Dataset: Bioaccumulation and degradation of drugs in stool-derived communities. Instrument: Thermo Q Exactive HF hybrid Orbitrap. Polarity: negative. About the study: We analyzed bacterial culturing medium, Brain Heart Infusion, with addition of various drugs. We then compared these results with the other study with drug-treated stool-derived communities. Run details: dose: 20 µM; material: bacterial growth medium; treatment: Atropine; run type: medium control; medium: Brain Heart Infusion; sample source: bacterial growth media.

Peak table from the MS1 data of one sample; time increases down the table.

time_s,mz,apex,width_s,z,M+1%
95,189.033,9.9e5,5,-,-
95,215.103,7.9e5,14,1,11
95,241.184,2.8e5,3,-,-
95,184.043,2.6e5,5,-,-
95,224.104,2.1e5,6,-,-
95,270.110,2.0e5,4,-,-
95,155.046,1.9e5,5,-,-
95,232.939,1.8e5,8,-,-
95,430.219,1.8e5,7,-,-
95,342.027,1.4e5,5,-,-
95,264.088,2.0e5,7,-,-
96,470.160,3.0e5,5,-,-
96,302.092,2.6e5,3,-,-
96,133.079,6.2e5,7,-,-
96,321.109,4.7e5,5,-,-
96,500.225,2.4e5,6,-,-
96,80.964,1.7e5,6,-,-
96,363.029,1.7e5,5,-,-
96,431.161,1.7e5,5,-,-
96,137.024,1.5e5,47,-,-
96,163.006,1.4e5,4,-,-
96,303.027,1.3e5,18,-,-
97,191.002,3.5e5,6,-,-
97,261.079,2.4e5,4,-,-
97,133.056,2.0e5,4,-,-
97,155.011,1.5e5,5,-,-
97,381.116,1.5e5,6,-,-
97,172.061,1.2e6,7,1,11
97,61.987,8.8e5,12,-,-
97,362.149,6.6e5,5,-,-
97,236.056,6.5e5,6,-,-
97,129.019,5.9e5,9,-,-
97,268.105,4.9e5,5,-,-
97,233.028,4.1e5,4,-,-
97,128.071,4.0e5,7,-,-
97,478.186,3.2e5,4,-,-
97,127.000,3.1e5,9,-,-
97,159.007,2.7e5,6,-,-
97,313.131,2.5e5,6,-,-
97,187.022,2.4e5,4,-,-
97,314.136,2.2e5,14,-,-
97,189.040,2.2e5,8,-,-
97,278.100,2.1e5,9,-,-
97,331.022,1.8e5,16,-,-
97,172.020,1.5e5,4,-,-
97,183.077,1.5e5,3,-,-
97,330.052,1.3e5,3,-,-
97,348.076,1.3e5,3,-,-
97,247.063,9.8e5,3,-,-
97,177.022,9.6e5,9,-,-
97,160.061,8.8e5,7,-,-
97,101.024,8.1e5,5,-,-
97,188.056,7.5e5,12,-,-
97,393.134,7.2e5,4,1,23
97,239.077,6.7e5,3,-,-
97,218.960,5.5e5,5,-,-
97,414.188,4.6e5,5,-,-
97,222.063,4.4e5,5,-,-
97,180.052,4.2e5,5,-,-
97,389.168,4.2e5,4,-,-
97,197.042,4.1e5,4,-,-
97,440.165,4.0e5,9,-,-
97,181.017,3.4e5,8,-,-
97,446.215,2.6e5,4,-,-
97,364.146,2.6e5,5,-,-
97,147.026,2.5e5,4,-,-
97,286.062,2.1e5,2,-,-
97,257.114,2.1e5,4,-,-
97,437.124,1.8e5,2,-,-
97,461.087,1.7e5,3,-,-
97,241.142,1.6e5,4,-,-
97,267.010,1.6e5,8,-,-
97,653.352,1.6e5,3,-,-
97,263.104,1.6e5,6,-,-
97,522.177,1.5e5,4,-,-
97,133.611,1.5e5,5,-,-
97,224.079,1.3e5,2,-,-
98,254.089,8.6e5,4,-,-
98,279.093,3.3e5,8,-,-
98,253.093,2.5e5,5,-,-
98,107.035,2.5e5,5,-,-
98,383.144,2.5e5,4,-,-
98,174.022,2.3e5,4,-,-
98,347.146,1.7e5,4,-,-
98,403.172,1.7e5,8,-,-
98,621.326,1.6e5,5,-,-
98,325.081,1.4e5,8,-,-
98,359.136,1.4e5,6,-,-
98,249.019,1.3e5,8,-,-
98,229.065,1.3e5,2,-,-
98,372.160,4.1e5,5,-,-
98,170.023,3.9e5,5,-,-
98,376.174,3.8e5,3,-,-
98,505.229,3.4e5,5,-,-
98,175.061,2.8e5,5,-,-
98,614.288,2.2e5,4,-,-
98,457.231,2.0e5,6,-,-
98,402.188,2.0e5,4,-,-
98,419.149,1.9e5,5,-,-
99,277.096,9.7e5,9,-,-
99,469.230,7.2e5,5,-,-
99,119.057,5.7e5,3,-,-
99,133.021,3.4e5,5,-,-
99,341.044,2.4e5,7,-,-
99,139.006,1.6e5,4,-,-
99,491.214,1.4e5,7,-,-
99,382.048,1.3e5,2,-,-
99,188.998,1.3e5,20,-,-
99,60.280,6.8e5,5,-,-
99,60.279,6.6e5,5,-,-
99,242.117,5.5e5,5,-,-
99,243.044,2.7e5,8,-,-
99,120.811,1.5e5,4,-,-
99,120.814,1.4e5,4,-,-
99,536.309,1.3e5,3,-,-
99,430.183,1.3e5,5,-,-
100,285.055,4.8e5,4,-,-
100,387.050,4.4e5,5,-,-
100,339.096,2.9e5,7,-,-
100,395.077,2.5e5,4,-,-
100,616.299,1.5e5,4,-,-
100,242.176,1.3e5,5,-,-
100,197.129,1.4e6,6,1,12
100,167.055,3.9e5,4,-,-
100,374.172,2.8e5,7,-,-
100,133.079,2.7e5,5,-,-
100,527.182,2.1e5,5,-,-
100,224.005,1.8e5,7,-,-
100,309.107,3.6e5,6,-,-
100,416.131,3.1e5,4,-,-
100,273.109,3.1e5,11,-,-
100,121.297,2.0e5,4,-,-
100,281.044,1.5e5,4,-,-
101,177.040,4.8e5,27,-,-
101,140.035,4.7e5,6,-,-
101,471.173,4.1e5,3,-,-
101,377.158,3.7e5,3,-,-
101,495.118,8.7e5,4,1,23
101,570.242,3.6e5,4,-,-
101,299.034,3.3e5,5,-,-
101,220.098,3.3e5,7,-,-
101,529.125,2.9e5,4,-,-
101,373.089,2.5e5,4,-,-
101,252.088,1.9e5,13,-,-
101,181.036,1.8e5,5,-,-
101,121.299,1.7e5,4,-,-
101,349.089,1.5e5,3,-,-
101,153.030,1.3e5,3,-,-
101,232.028,1.3e5,5,-,-
102,339.065,6.6e5,4,-,-
102,518.226,6.2e5,4,1,38
102,311.050,4.2e5,3,-,-
102,404.131,4.0e5,4,-,-
102,341.039,4.0e5,3,-,-
102,421.093,3.1e5,3,-,-
102,237.007,3.0e5,6,-,-
102,494.122,2.8e5,2,-,-
102,413.183,2.5e5,6,-,-
102,472.103,2.1e5,6,-,-
102,389.062,2.1e5,4,-,-
102,383.990,1.7e5,4,-,-
102,285.018,1.6e5,7,-,-
102,453.134,1.4e5,3,-,-
102,342.987,1.1e6,4,-,-
102,60.766,7.8e5,4,-,-
102,200.056,7.4e5,4,-,-
102,72.266,4.4e5,4,-,-
102,405.115,4.1e5,3,-,-
102,379.082,3.6e5,3,-,-
102,112.963,3.2e5,22,-,-
102,381.061,3.0e5,4,-,-
102,496.158,1.8e5,3,-,-
102,455.252,1.8e5,7,-,-
102,432.126,1.8e5,4,-,-
102,468.076,1.8e5,3,-,-
102,464.168,1.5e5,3,-,-
102,89.263,1.4e5,3,-,-
102,403.077,1.4e5,3,-,-
102,89.265,1.3e5,3,-,-
102,66.143,1.3e5,2,-,-
103,347.073,9.3e5,4,1,15
103,110.024,7.9e5,5,-,-
103,333.094,7.6e5,4,-,-
103,60.765,6.1e5,4,-,-
103,244.059,5.8e5,4,-,-
103,136.028,5.6e5,4,-,-
103,118.040,5.4e5,4,-,-
103,72.268,5.3e5,4,-,-
103,152.035,4.0e5,4,-,-
103,459.174,3.5e5,3,-,-
103,344.074,3.4e5,3,-,-
103,361.089,3.1e5,4,-,-
103,388.993,2.8e5,4,-,-
103,534.294,2.7e5,5,-,-
103,234.956,2.4e5,3,-,-
103,387.136,2.0e5,4,-,-
103,507.141,1.9e5,2,-,-
103,205.091,1.8e5,4,-,-
103,391.136,1.6e5,3,-,-
103,504.184,1.6e5,4,-,-
103,360.998,1.5e5,2,-,-
103,296.125,1.4e5,6,-,-
103,291.083,1.4e5,3,-,-
103,487.114,1.4e5,3,-,-
103,544.169,1.4e6,3,1,28
103,379.101,1.1e6,3,-,-
103,448.158,8.3e5,3,-,-
103,244.082,7.1e5,6,-,-
103,518.145,6.0e5,3,-,-
103,452.131,5.3e5,3,-,-
103,385.088,2.8e5,3,-,-
103,327.024,2.7e5,4,-,-
103,542.226,2.4e5,3,-,-
103,503.200,2.3e5,5,-,-
103,328.152,1.6e5,8,-,-
103,322.105,6.9e5,5,-,-
103,311.988,6.3e5,3,-,-
103,208.061,5.4e5,8,-,-
103,92.024,4.4e5,4,-,-
103,451.067,3.7e5,5,-,-
103,141.018,2.5e5,3,-,-
103,493.125,2.3e5,3,-,-
103,288.109,2.0e5,7,-,-
104,386.132,1.0e6,3,-,-
104,260.114,5.9e5,5,-,-
104,262.039,4.1e5,6,-,-
104,435.119,3.1e5,3,-,-
104,402.128,3.0e5,2,-,-
104,335.111,2.1e5,3,-,-
104,437.241,2.0e5,7,-,-
104,302.561,1.8e5,2,-,-
104,313.199,1.6e5,3,-,-
104,383.132,6.0e5,6,1,23
104,263.071,5.6e5,5,-,-
104,370.100,3.1e5,4,-,-
104,112.962,2.6e5,11,-,-
104,349.127,1.7e5,3,-,-
104,249.019,1.6e5,4,-,-
104,313.013,1.6e5,6,-,-
104,313.652,1.4e5,4,-,-
105,354.106,8.4e5,5,-,-
105,567.196,7.4e5,3,1,27
105,61.987,7.4e5,5,-,-
105,169.098,6.3e5,4,-,-
105,476.179,5.2e5,3,-,-
105,364.067,3.7e5,3,-,-
105,273.146,3.4e5,9,-,-
105,488.179,3.3e5,2,-,-
105,292.083,2.8e5,3,-,-
105,243.135,2.7e5,3,-,-
105,490.194,2.4e5,4,-,-
105,146.045,2.3e5,11,-,-
105,358.199,2.2e5,7,-,-
105,235.082,2.1e5,5,-,-
105,269.115,1.9e5,5,-,-
105,279.060,1.3e5,6,-,-
105,198.088,1.4e6,4,1,13
105,188.002,1.3e6,5,-,-
105,78.025,1.0e6,4,-,-
105,78.023,9.6e5,5,-,-
105,366.014,7.0e5,5,-,-
105,155.082,6.6e5,3,-,-
105,136.991,4.9e5,6,-,-
105,298.997,4.8e5,5,-,-
105,141.019,4.3e5,3,-,-
105,408.117,4.1e5,3,-,-
105,245.114,4.0e5,5,-,-
105,362.092,3.9e5,6,-,-
105,471.186,3.9e5,3,-,-
105,317.978,3.6e5,3,-,-
105,113.007,3.2e5,9,-,-
105,441.199,2.6e5,2,-,-
105,475.159,2.6e5,3,-,-
105,100.003,2.3e5,10,-,-
105,244.131,2.1e5,6,-,-
105,133.079,2.0e5,4,-,-
105,281.026,1.8e5,13,-,-
105,269.151,1.8e5,4,-,-
105,212.069,1.7e5,3,-,-
105,192.033,1.6e5,7,-,-
105,144.066,1.6e5,8,-,-
105,223.020,1.6e5,3,-,-
105,133.013,1.5e5,9,-,-
105,175.024,1.5e5,4,-,-
105,181.061,1.5e5,5,-,-
105,286.141,1.4e5,3,-,-
105,226.995,1.3e5,4,-,-
105,72.992,1.3e5,17,-,-
105,541.173,1.4e6,3,1,33
105,281.088,1.2e6,7,1,14
105,148.043,9.8e5,4,-,-
105,512.157,9.2e5,3,1,20
105,191.049,8.2e5,4,-,-
105,399.152,5.8e5,3,-,-
105,458.146,5.5e5,3,1,32
105,167.082,4.5e5,3,-,-
105,411.153,4.0e5,3,-,-
105,139.051,3.8e5,3,-,-
105,300.157,3.3e5,4,-,-
105,421.135,3.2e5,2,-,-
105,204.981,2.9e5,6,-,-
105,267.060,2.8e5,5,-,-
105,200.069,2.7e5,3,-,-
105,305.043,2.7e5,3,-,-
105,263.104,2.6e5,3,-,-
105,349.076,2.5e5,6,-,-
105,220.065,2.3e5,3,-,-
105,201.034,2.2e5,3,-,-
105,433.135,2.1e5,3,-,-
105,299.016,1.8e5,14,-,-
105,404.088,1.8e5,2,-,-
105,228.051,1.7e5,5,-,-
105,78.274,1.6e5,6,-,-
105,349.013,1.6e5,4,-,-
105,116.542,1.6e5,3,-,-
105,132.029,1.6e5,7,-,-
105,111.008,1.6e5,6,-,-
105,78.275,1.4e5,5,-,-
105,61.534,1.4e5,3,-,-
105,116.544,1.3e5,3,-,-
105,130.992,1.3e5,4,-,-
106,425.241,1.1e6,9,-,-
106,329.135,7.7e5,4,1,14
106,201.088,6.6e5,5,-,-
106,411.225,5.4e5,6,1,35
106,526.227,3.9e5,3,-,-
106,474.094,3.7e5,3,-,-
106,540.176,3.2e5,4,-,-
106,413.168,2.6e5,3,-,-
106,299.125,2.2e5,5,-,-
106,385.173,2.0e5,3,-,-
106,127.050,1.9e5,4,-,-
106,310.998,1.8e5,4,-,-
106,617.229,1.6e5,4,-,-
106,407.017,1.3e5,3,-,-
106,321.109,8.2e5,3,-,-
106,291.099,8.1e5,2,-,-
106,358.145,3.6e5,6,-,-
106,412.020,2.2e5,5,-,-
106,202.018,2.1e5,3,-,-
106,187.018,2.0e5,4,-,-
106,247.039,1.8e5,3,-,-
106,317.007,1.6e5,3,-,-
106,273.017,1.6e5,3,-,-
106,356.183,1.4e5,2,-,-
107,373.123,2.0e5,3,-,-
107,174.023,1.6e5,9,-,-
107,111.008,1.5e5,1,-,-
107,336.120,2.3e5,3,-,-
107,502.252,2.2e5,2,-,-
107,190.072,1.9e5,3,-,-
107,514.252,1.9e5,2,-,-
107,341.085,1.3e5,3,-,-
107,329.192,1.3e5,7,-,-
108,290.115,5.6e5,3,1,16
108,401.151,3.9e5,6,-,-
108,348.178,6.8e5,3,1,18
108,328.188,8.8e5,7,-,-
108,356.121,4.4e5,7,1,17
108,162.041,4.0e5,3,-,-
108,75.008,3.8e5,2,-,-
108,360.178,3.7e5,3,1,18
108,362.194,2.3e5,3,-,-
108,333.094,1.6e5,3,-,-
109,165.078,5.9e5,3,1,10
109,250.057,2.6e5,3,1,20
109,338.110,1.7e5,3,-,-
109,146.938,1.1e6,43,-,-
109,294.029,2.2e5,4,-,-
109,204.051,2.2e5,3,-,-
109,114.019,1.8e5,5,-,-
109,211.083,1.7e5,3,-,-
109,262.091,1.6e5,3,-,-
109,404.183,1.3e5,4,1,39
110,309.101,2.8e5,3,-,-
110,350.143,1.9e5,3,-,-
110,330.078,1.4e5,3,-,-
110,212.104,1.4e5,4,-,-
110,282.156,1.4e5,3,-,-
110,186.113,9.2e5,6,1,12
110,342.106,6.6e5,3,1,14
110,102.948,2.3e5,11,-,-
110,184.074,2.1e5,3,-,-
110,224.114,1.7e5,3,-,-
111,143.046,1.0e6,4,1,5
111,241.083,5.3e5,4,-,-
111,245.078,5.0e5,3,1,13
111,319.078,2.2e5,4,-,-
111,169.061,1.6e5,4,-,-
111,184.061,7.2e5,3,1,9
111,426.245,3.2e5,9,-,-
112,745.358,8.2e5,5,1,41
112,313.114,3.5e5,4,-,-
112,323.098,2.0e5,3,-,-
112,298.055,1.8e5,3,-,-
112,405.116,1.3e5,3,-,-
112,215.049,3.2e5,4,-,-
112,261.088,2.7e5,4,-,-
112,197.056,1.7e5,5,-,-
112,216.088,1.6e5,6,-,-
